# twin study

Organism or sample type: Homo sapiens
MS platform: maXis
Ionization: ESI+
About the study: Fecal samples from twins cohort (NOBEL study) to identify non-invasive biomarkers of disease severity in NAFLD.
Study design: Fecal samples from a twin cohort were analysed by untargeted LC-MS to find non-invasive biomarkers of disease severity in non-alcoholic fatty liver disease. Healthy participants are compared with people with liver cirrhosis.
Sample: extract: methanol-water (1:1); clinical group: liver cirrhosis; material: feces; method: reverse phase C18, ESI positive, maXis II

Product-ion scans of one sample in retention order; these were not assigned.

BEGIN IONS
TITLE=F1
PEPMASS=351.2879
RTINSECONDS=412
351.2887 100
349.2693 18
116.9786 10
123.0456 9
349.4320 8
200.0224 7
201.0570 6
203.0102 6
131.0901 5
244.0417 5
END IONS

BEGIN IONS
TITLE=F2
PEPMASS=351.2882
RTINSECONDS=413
351.2882 100
349.2421 7
171.0011 4
149.1349 3
117.0754 3
127.0724 3
192.0312 2
349.1943 2
END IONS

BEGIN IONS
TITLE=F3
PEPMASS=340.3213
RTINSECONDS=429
340.3234 100
102.0912 77
239.2385 12
203.0206 5
81.0656 5
216.0376 4
274.1469 4
132.9954 4
84.0794 4
223.0853 4
END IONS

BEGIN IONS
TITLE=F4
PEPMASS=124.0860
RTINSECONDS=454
124.0875 100
107.0555 6
END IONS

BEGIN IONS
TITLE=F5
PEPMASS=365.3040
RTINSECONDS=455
365.3011 100
197.1256 82
184.0842 59
101.0704 48
195.0497 39
318.2717 39
360.7271 25
END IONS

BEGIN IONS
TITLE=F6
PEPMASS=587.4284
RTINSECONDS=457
587.4294 100
585.4100 49
301.1544 37
273.1336 14
365.2708 12
288.1459 11
363.2511 9
205.9886 8
230.1356 7
345.2459 7
END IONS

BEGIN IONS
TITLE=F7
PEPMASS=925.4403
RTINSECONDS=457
925.4404 100
922.0067 27
197.0818 8
483.2170 6
395.1663 6
923.0181 6
219.0630 5
465.2166 4
109.0286 3
789.9872 3
END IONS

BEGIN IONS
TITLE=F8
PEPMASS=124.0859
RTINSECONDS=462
124.0859 100
97.0735 8
END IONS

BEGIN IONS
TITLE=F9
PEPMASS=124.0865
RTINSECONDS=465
124.0870 100
124.0381 12
END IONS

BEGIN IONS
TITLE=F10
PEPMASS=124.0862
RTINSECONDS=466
124.0880 100
83.0606 14
85.0360 5
END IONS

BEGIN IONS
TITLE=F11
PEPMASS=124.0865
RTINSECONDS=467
124.0874 100
84.0529 7
END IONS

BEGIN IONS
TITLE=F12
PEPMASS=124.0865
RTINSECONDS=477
124.0853 100
123.0896 25
123.3583 11
124.1502 11
124.2116 7
124.1916 5
END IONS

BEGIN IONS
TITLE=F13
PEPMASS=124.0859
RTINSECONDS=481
124.0867 100
83.0605 16
END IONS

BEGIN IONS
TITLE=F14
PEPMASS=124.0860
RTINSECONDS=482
124.0853 100
124.0359 18
123.0875 14
END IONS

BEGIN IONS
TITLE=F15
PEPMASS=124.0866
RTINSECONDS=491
124.0862 100
84.0546 5
END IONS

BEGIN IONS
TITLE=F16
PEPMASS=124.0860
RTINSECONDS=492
124.0870 100
80.0492 5
END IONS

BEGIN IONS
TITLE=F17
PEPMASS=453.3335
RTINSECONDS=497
187.0364 100
453.3323 79
188.0359 9
205.0499 7
139.0289 4
155.1718 4
209.0779 4
291.1571 3
101.0570 3
305.2440 3
END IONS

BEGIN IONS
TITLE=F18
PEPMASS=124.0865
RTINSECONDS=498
124.0859 100
83.0587 5
END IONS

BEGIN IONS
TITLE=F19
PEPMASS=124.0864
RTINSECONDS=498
124.0887 100
123.0901 20
124.0353 15
END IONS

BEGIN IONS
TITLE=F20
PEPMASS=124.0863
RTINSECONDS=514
124.0863 100
124.0366 16
123.0908 11
123.0726 3
123.9687 3
124.0100 3
END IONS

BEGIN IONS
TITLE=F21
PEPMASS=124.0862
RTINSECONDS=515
124.0872 100
83.0578 12
END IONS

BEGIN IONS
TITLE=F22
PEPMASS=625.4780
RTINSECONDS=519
625.4812 100
623.4619 41
294.2435 20
237.2240 14
622.0281 13
223.2075 12
312.2670 12
381.2751 10
413.2274 10
145.0554 9
END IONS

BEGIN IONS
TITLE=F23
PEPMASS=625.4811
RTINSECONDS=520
625.4781 100
623.4643 22
294.2443 7
622.0314 5
106.0509 4
268.2294 3
623.5259 3
308.2625 2
312.2536 2
237.2149 2
END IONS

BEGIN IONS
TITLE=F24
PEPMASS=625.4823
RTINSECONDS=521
625.4803 100
623.4631 16
622.0290 4
463.3698 3
587.4862 3
623.2081 2
85.0990 2
294.2516 2
85.0657 2
375.1538 2
END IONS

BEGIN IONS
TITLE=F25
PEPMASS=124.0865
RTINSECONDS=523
124.0862 100
97.0712 5
END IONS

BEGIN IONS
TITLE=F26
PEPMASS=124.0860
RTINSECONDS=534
124.0861 100
84.0540 3
END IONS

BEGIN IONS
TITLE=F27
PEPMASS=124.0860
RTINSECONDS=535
124.0861 100
107.0592 5
END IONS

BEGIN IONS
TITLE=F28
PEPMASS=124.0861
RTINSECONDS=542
124.0850 100
83.0601 11
96.0736 4
END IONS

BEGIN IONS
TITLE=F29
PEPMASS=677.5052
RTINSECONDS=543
677.5103 100
590.4717 15
435.2856 14
591.4780 4
417.2746 4
436.2859 4
660.5011 4
544.4841 3
615.5045 3
128.0304 3
END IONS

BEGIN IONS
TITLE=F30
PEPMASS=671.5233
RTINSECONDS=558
671.5253 100
669.5121 15
438.3045 5
117.0886 5
301.3415 4
437.8063 4
651.5392 3
83.0875 3
333.1316 3
116.0371 3
END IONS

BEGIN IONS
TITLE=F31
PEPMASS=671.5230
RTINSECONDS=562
671.5226 100
669.5019 12
294.2680 4
357.2799 3
633.5480 3
668.6646 2
165.1725 2
652.5637 2
504.8301 2
256.1123 2
END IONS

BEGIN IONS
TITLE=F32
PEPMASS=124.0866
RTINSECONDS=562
124.0860 100
83.0607 14
END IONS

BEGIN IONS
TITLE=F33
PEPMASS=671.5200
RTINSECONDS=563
671.5225 100
669.5150 4
163.0722 4
106.0464 4
669.4547 3
307.2625 3
668.6273 3
427.3224 3
632.4833 3
409.3006 3
END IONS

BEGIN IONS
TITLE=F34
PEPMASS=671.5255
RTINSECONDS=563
671.5223 100
669.5146 5
357.2811 3
413.3569 3
322.2783 3
669.5919 3
322.2975 2
669.4601 2
106.0506 2
280.2574 2
END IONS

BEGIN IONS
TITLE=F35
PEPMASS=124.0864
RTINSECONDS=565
124.0865 100
83.0614 16
END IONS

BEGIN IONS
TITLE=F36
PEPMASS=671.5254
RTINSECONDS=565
671.5240 100
357.2832 5
669.5090 5
382.3164 3
633.5400 2
668.5527 2
308.2632 2
241.0332 2
81.0666 2
360.2945 2
END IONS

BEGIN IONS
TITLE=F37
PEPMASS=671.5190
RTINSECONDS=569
671.5226 100
81.0688 4
145.0600 4
669.5032 3
632.4760 3
667.5215 3
97.1027 3
396.2578 2
667.3509 2
357.2723 2
END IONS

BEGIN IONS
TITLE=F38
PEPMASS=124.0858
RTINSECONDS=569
124.0879 100
83.0576 9
106.0698 4
84.0547 4
END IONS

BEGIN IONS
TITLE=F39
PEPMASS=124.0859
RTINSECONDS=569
124.0847 100
83.0575 17
109.0614 4
97.0699 3
END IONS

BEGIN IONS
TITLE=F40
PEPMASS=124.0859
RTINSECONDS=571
124.0858 100
83.0582 7
107.0586 4
END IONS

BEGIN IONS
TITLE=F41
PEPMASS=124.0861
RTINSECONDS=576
124.0866 100
107.0647 4
END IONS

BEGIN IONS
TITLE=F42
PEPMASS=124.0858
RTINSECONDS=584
124.0877 100
83.0571 14
107.0589 3
END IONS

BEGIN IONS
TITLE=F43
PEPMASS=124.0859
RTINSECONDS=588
124.0857 100
82.0662 7
END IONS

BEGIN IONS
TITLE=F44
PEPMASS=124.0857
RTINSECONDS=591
124.0857 100
107.0578 7
112.8915 4
82.0616 3
END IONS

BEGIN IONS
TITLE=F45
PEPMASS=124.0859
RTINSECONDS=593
124.0862 100
83.0594 3
122.0940 3
107.0604 3
108.0365 3
105.9564 2
END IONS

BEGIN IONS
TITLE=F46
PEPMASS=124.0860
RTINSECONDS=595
124.0863 100
84.0425 2
END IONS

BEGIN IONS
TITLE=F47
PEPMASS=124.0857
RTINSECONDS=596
124.0856 100
83.0588 16
END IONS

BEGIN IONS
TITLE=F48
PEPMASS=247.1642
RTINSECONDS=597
124.0868 100
125.0881 17
80.9479 12
204.0749 7
220.0698 6
222.8622 4
END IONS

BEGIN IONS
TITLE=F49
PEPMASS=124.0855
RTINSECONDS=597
124.0850 100
83.0586 6
107.0619 4
121.9262 4
END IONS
